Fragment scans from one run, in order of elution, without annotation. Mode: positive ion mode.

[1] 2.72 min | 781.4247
large (> 50 %): m/z 240.1364 311.1739 382.2111 453.2483 524.2854 595.3209
medium (15–50 %): m/z 141.1045 169.0997 186.1270 187.1099 203.1052 213.1199 214.1199 244.1289 258.1468 260.1408 283.1774 285.1590 312.1745 328.2012 337.1937 354.2172 356.1957 383.2128 425.2516 454.2489 479.2646 496.2885 525.2907 567.3174 569.3183 596.3219 778.3711 779.3297 779.3729 781.4246

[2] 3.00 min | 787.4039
large (> 50 %): m/z 244.1320
medium (15–50 %): m/z 263.1411
small (≤ 15 %): m/z 116.0725 120.0820 147.0785 227.1055 230.1171 245.1341 264.1444 525.2699 547.2532

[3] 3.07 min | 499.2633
large (> 50 %): m/z 217.1207 314.1729 474.2128
medium (15–50 %): m/z 110.0727 155.0934 191.0833 266.1273 346.1533 363.1800 364.1815 446.2170 475.2155
small (≤ 15 %): m/z 86.0983 126.0555 129.1025 181.0995 183.1500 192.0864 195.1131 199.1093 208.1096 209.0949 218.1223 238.1296 249.0987 267.1318 296.1630 300.1486 302.1615 315.1763 318.1580 328.6790 347.1558 447.2188 456.1998 476.2140

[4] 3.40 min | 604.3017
large (> 50 %): m/z 229.0993
medium (15–50 %): m/z 184.0778 230.1038
small (≤ 15 %): m/z 116.0718 130.0658 136.0777 148.0607 156.0820 159.0935 169.1350 183.0932 185.0817 188.0717 197.1300 213.1245 227.1082 233.1297 241.0846 255.1144 259.0930 261.1249 265.0996 296.1988 326.1724 360.1936 457.1746 489.2397 604.2998

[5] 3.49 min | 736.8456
large (> 50 %): m/z 230.1151
medium (15–50 %): m/z 244.1302 381.1407 494.2257
small (≤ 15 %): m/z 86.0965 133.0612 155.0819 155.1189 183.0784 199.0714 201.1245 213.0889 215.1395 217.0840 229.1552 231.1173 243.1357 245.1315 284.1255 312.1194 314.1743 326.2094 329.1833 346.1203 399.1524 400.1549 433.1561 440.2505 459.2131 466.2319 495.2320 512.2378 520.1860 581.2590 599.2643 633.2767

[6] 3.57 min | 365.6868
large (> 50 %): m/z 167.0835 244.1680
medium (15–50 %): m/z 130.0874 147.1142 217.1370 245.1707
small (≤ 15 %): m/z 84.0464 84.0820 101.1076 104.0536 110.0714 120.0809 122.0620 129.1038 168.0852 201.1055 209.1294 215.0923 218.1393 226.1572 245.1304 257.0992

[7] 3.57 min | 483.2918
large (> 50 %): m/z 215.1416
medium (15–50 %): m/z 183.1512 211.1462 294.1848 308.1983 409.2461 481.2654
small (≤ 15 %): m/z 84.0448 86.0989 98.0613 116.0714 119.0820 126.0561 167.1184 169.1339 170.0628 171.1153 185.0984 195.1153 209.0943 212.1501 213.0898 216.1445 230.1155 280.2064 309.2058 312.1978 313.1498 316.1886 336.6922 365.2213 391.2372 410.2526 421.2801 426.2770 440.2488

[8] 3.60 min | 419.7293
large (> 50 %): m/z 120.0832 155.0856 183.1522 217.1366 230.1154 245.1320
medium (15–50 %): m/z 93.0462 110.0726 114.0553 116.0715 120.0611 129.1030 135.0679 153.0699 156.0885 167.0933 170.0640 172.1167 184.1142 186.1302 188.1479 201.1297 213.0896 218.1358 231.1224 232.1307 240.1705 250.1581 252.1316 337.2263 348.1417
small (≤ 15 %): m/z 104.0547 241.0969 262.1164 302.1504 324.1574

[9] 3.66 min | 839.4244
large (> 50 %): m/z 337.2258 365.2230 594.3300
medium (15–50 %): m/z 155.0835 183.1513 230.1158 245.1304 284.1271 366.2265 369.2163 397.2092 497.2759 595.3312 609.3472 643.3355 644.3431
small (≤ 15 %): m/z 120.0825 147.0775 215.1384 217.1338 229.1554 240.1366 244.1311 252.1356 285.1271 314.1794 338.2296 398.2128 399.2047 496.2783 577.3021 581.3500 596.3344 610.3445 741.3925 822.4128

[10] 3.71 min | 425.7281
large (> 50 %): m/z 132.0812 201.1409 213.0893 215.1398 257.1297
medium (15–50 %): m/z 86.0995 110.0732 116.0709 120.0565 120.0816 129.1032 130.0541 133.0827 138.0590 155.0812 167.0822 169.1330 185.0929 185.1680 197.1292 202.0719 202.1440 212.1077 216.1411 217.1342 227.1132 229.1337 230.1150 244.1673 411.2051
small (≤ 15 %): m/z 130.0906 139.0875 147.1105 266.1295 314.1454 391.2323

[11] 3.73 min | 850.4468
large (> 50 %): m/z 213.1245 229.1340 230.1154 257.1283 621.3363 850.4504
medium (15–50 %): m/z 101.0690 130.0786 132.0822 165.1063 201.1412 202.1497 211.1466 213.0887 215.1386 226.1244 229.1541 244.1298 244.1635 261.1375 277.1212 314.1704 326.2053 337.2254 349.2227 363.1701 377.2176 411.2009 428.2115 440.2447 509.2704 524.2263 593.3411 622.3447 747.3206 848.4176

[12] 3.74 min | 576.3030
large (> 50 %): m/z 110.0707 217.1187 314.1713
medium (15–50 %): m/z 116.0713 126.0528 129.1028 130.0492 155.0894 183.1499 184.0732 195.1134 199.1061 207.1195 211.1404 212.1019 213.0904 213.1227 215.1347 219.1332 223.1559 229.1523 230.1138 235.1199 244.1295 251.1514 252.1490 266.1259 276.1082 315.1711 363.1746 364.1856 500.2402 576.2950
small (≤ 15 %): m/z 184.1507 425.2148 461.2870

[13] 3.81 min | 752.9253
large (> 50 %): m/z 215.1403
medium (15–50 %): m/z 226.1193 340.1636 453.2452 638.3513 653.3630
small (≤ 15 %): m/z 115.0867 173.1281 195.1118 199.1129 211.1454 212.1039 216.1438 230.1145 244.1638 308.1965 316.1868 331.1597 341.1664 357.1900 391.2380 408.2243 409.2429 425.2522 454.2484 522.2684 523.2687 537.3061 540.2800 550.2970 620.3406 635.3514 636.3419 639.3577 654.3689 749.3405

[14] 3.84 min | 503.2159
large (> 50 %): m/z 184.0769 229.0975
medium (15–50 %): m/z 130.0655 136.0754 155.0826 173.1304 183.0923 183.1498 215.1383 229.1549 230.1104 340.1616
small (≤ 15 %): m/z 110.0729 120.0815 129.1030 132.0808 133.0593 167.0850 185.0823 185.0979 188.0713 199.1047 213.1223 226.1212 231.1145 231.1509 245.1667 247.1585 255.1479 259.1444 273.1611 309.1427 323.1373 327.1459 363.1754 453.2432

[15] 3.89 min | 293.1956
large (> 50 %): m/z 194.0865 212.0974 230.1080
medium (15–50 %): m/z 157.0537 171.0706 248.1177
small (≤ 15 %): m/z 115.0080 138.1280 139.0455 153.0578 158.0569 175.0647 175.1121 184.1155 189.0802 190.0840 193.0752 193.1237 195.0901 202.1283 207.0923 211.1252 213.0994 216.0929 231.1132 234.1021 239.1070 257.1179

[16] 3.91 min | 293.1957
large (> 50 %): m/z 212.0969 230.1074 248.1167
medium (15–50 %): m/z 171.0713 175.0661 189.0811 194.0876 207.0916 213.1000
small (≤ 15 %): m/z 84.0837 91.0572 102.1118 119.0498 120.0789 130.0657 138.0964 138.1296 139.0450 153.0607 157.0555 158.0515 158.1001 184.1145 185.1057 187.0730 193.0761 193.1219 195.0885 220.1393 231.1153 234.1078 239.1063 249.1211 257.1170

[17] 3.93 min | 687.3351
large (> 50 %): m/z 229.1557
medium (15–50 %): m/z 167.0824 212.1039 217.0820 534.2215
small (≤ 15 %): m/z 116.0712 120.0822 183.1496 184.1076 185.0959 189.0878 195.0784 207.1112 213.1211 230.1590 231.1622 245.1247 288.1166 309.1444 312.1185 332.1608 343.1942 427.1905 440.2517 516.2033 535.2288 605.2500 647.3070 685.3652

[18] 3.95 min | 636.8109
large (> 50 %): m/z 229.1553
medium (15–50 %): m/z 167.0825 212.1035 230.1589 534.2214
small (≤ 15 %): m/z 120.0820 132.0819 159.0781 183.1510 184.1112 185.0920 187.0711 195.0782 201.1381 211.1464 213.0983 215.1401 235.1100 244.1322 257.1312 284.1277 298.1747 309.1476 314.1471 325.1873 326.2086 343.1971 353.1400 356.1590 360.1853 395.2346 411.1987 427.2538 440.2495 516.2085 535.2213

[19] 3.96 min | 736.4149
large (> 50 %): m/z 213.1241 257.1286
medium (15–50 %): m/z 201.1393 229.1339 411.2021 621.3375
small (≤ 15 %): m/z 116.0705 132.0810 183.1494 200.1388 202.1407 211.1445 214.1282 230.1393 258.1330 264.1375 308.1956 326.2067 349.2250 377.2190 412.2077 496.2900 524.2836 593.3441 594.3457 622.3434 638.3474 639.3508

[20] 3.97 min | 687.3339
large (> 50 %): m/z 229.1547
medium (15–50 %): m/z 116.0709 183.1502 189.0914 201.1261 211.1456 212.1026 213.1234 215.1386 217.0840 217.1282 230.1157 230.1602 244.1307 245.1277 251.1514 685.3723
small (≤ 15 %): m/z 86.0996 120.0783 129.1025 130.0511 167.0838 184.1061 185.0914 249.1263 282.0852 288.1219 298.1454 308.2000 314.1711 332.1181 341.1756 440.2494 508.2354 516.2078 534.2144

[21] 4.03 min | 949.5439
large (> 50 %): m/z 213.1238
medium (15–50 %): m/z 214.1275
small (≤ 15 %): m/z 116.0726 197.1307 215.1275 217.1298 230.1151 244.1320 284.1223 312.1932 340.1618 341.1767 453.2468 540.2834 638.3470 653.3604 933.5450

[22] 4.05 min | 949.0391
large (> 50 %): m/z 213.1229
small (≤ 15 %): m/z 116.0710 197.1277 214.1270 226.1170 296.1909 312.1847 326.2047 428.2082 453.2444 537.3011 653.3590 654.3605 834.4688 933.5354

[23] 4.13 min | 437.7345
large (> 50 %): m/z 116.0707 134.0704 247.1581 275.1493
medium (15–50 %): m/z 110.0703 117.0745 129.0716 129.1025 135.0547 135.0725 172.0961 205.1374 206.1292 228.1097 229.1561 233.1422 234.1249 244.1269 248.1560 251.1307 261.1337 265.1243 276.1556 279.1149 346.2242 381.1726 408.1846 409.1880
small (≤ 15 %): m/z 107.0595 130.0853 213.0768 247.1929 317.1628 328.1245 330.1535 334.0477

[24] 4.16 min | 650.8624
large (> 50 %): m/z 230.1178
medium (15–50 %): m/z 116.0718 120.0809 133.0627 173.1303 201.1268 212.1066 217.1380 229.1602 231.1190 245.1337 252.1387 300.1977 337.2292 365.2218
small (≤ 15 %): m/z 87.1018 115.0915 155.0869 195.1166 212.1455 213.0903 215.1418 216.1016 217.0847 244.1379 263.1384 266.1294 302.1582 342.1862 363.1852 366.2302 399.2105 513.2858 581.3502 609.3501 649.2615

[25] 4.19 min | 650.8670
large (> 50 %): m/z 213.1306 229.1596 230.1201 428.2231
medium (15–50 %): m/z 98.0628 116.0745 120.0838 183.1526 185.1003 195.1141 197.1359 201.1292 211.1511 213.0860 215.1417 225.1289 226.1274 227.1061 231.1174 238.0921 238.1489 244.1353 249.1363 253.1033 266.1322 325.2008 326.2218 337.2355 338.2453 342.1891 353.1866 365.2175 391.1850 399.2090 468.2552 542.2850

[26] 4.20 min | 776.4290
large (> 50 %): m/z 245.1147
medium (15–50 %): m/z 230.1159 342.1812 583.3282
small (≤ 15 %): m/z 120.0820 169.1358 197.1306 209.0955 215.1390 217.1348 229.1535 246.1192 296.1971 311.1681 331.1640 355.1622 356.1438 369.2555 373.1736 395.2679 397.2458 427.2733 455.2659 456.2740 468.3206 486.2727 496.3187 555.3315 584.3268 608.3322 626.3530 707.4144 708.4240 725.4225 726.4179 774.3826

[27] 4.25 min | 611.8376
large (> 50 %): m/z 197.1252 201.1214 229.1497 245.1104
medium (15–50 %): m/z 110.0695 116.0706 148.0559 169.1314 171.1454 174.0652 181.0931 183.1496 184.1034 193.0967 199.1024 199.1383 217.1308 230.1143 265.1358 296.1927 297.1930 342.1837 348.2001 355.1582 358.1553 395.2559 406.1888 413.1938 455.2572 459.6704 473.2896 492.3145 518.2758 555.3182 583.3169 609.2698

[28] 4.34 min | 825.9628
large (> 50 %): m/z 227.1020 344.1831
medium (15–50 %): m/z 119.0833 169.1330 197.1305 199.1094 229.1207 230.1164 247.1290 296.1984 331.1617 345.1847 395.2643 455.2671 555.3270 583.3278 584.3284 626.3538 707.4129 725.4217 726.4224
small (≤ 15 %): m/z 120.0828 181.1000 229.1529 244.1330 298.1789 311.1734 342.1820 358.2131 384.1871 397.2465 454.2297 472.2901 496.3161 527.2816 608.3486

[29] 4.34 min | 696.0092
large (> 50 %): m/z 226.1188 278.1553 395.2258 428.2136
medium (15–50 %): m/z 120.0812 126.0591 147.0813 155.0857 183.1511 195.1150 199.1086 200.1400 208.1208 212.1446 213.1304 215.1412 216.0961 217.0842 227.1155 229.1510 244.1279 252.1305 296.1556 297.1169 331.1605 341.1846 345.1568 360.1991 397.1610 413.1659 429.2161 436.6993 493.2410 558.2910 656.3423 690.3414

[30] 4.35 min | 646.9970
large (> 50 %): m/z 120.0810 235.1207 278.1480 428.2144
medium (15–50 %): m/z 98.0589 110.0730 129.0704 130.0524 155.0961 171.1158 175.0717 195.1118 199.1122 217.1304 226.1243 229.1542 233.1353 245.1241 249.0965 252.1356 261.0668 296.1624 315.1477 331.1624 341.1882 342.1810 363.1803 378.1694 395.2295 396.2346 405.7186 419.7271 567.3077 567.7900 607.8273 617.3295

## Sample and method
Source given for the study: environmental samples
Instrument: maXis
Study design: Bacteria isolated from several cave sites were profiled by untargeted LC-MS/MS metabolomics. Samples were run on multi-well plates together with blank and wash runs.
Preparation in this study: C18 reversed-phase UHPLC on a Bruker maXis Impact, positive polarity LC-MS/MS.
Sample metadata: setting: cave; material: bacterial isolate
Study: Cave Bacteria Metabolic Profiling
Tags: Cave Bacteria
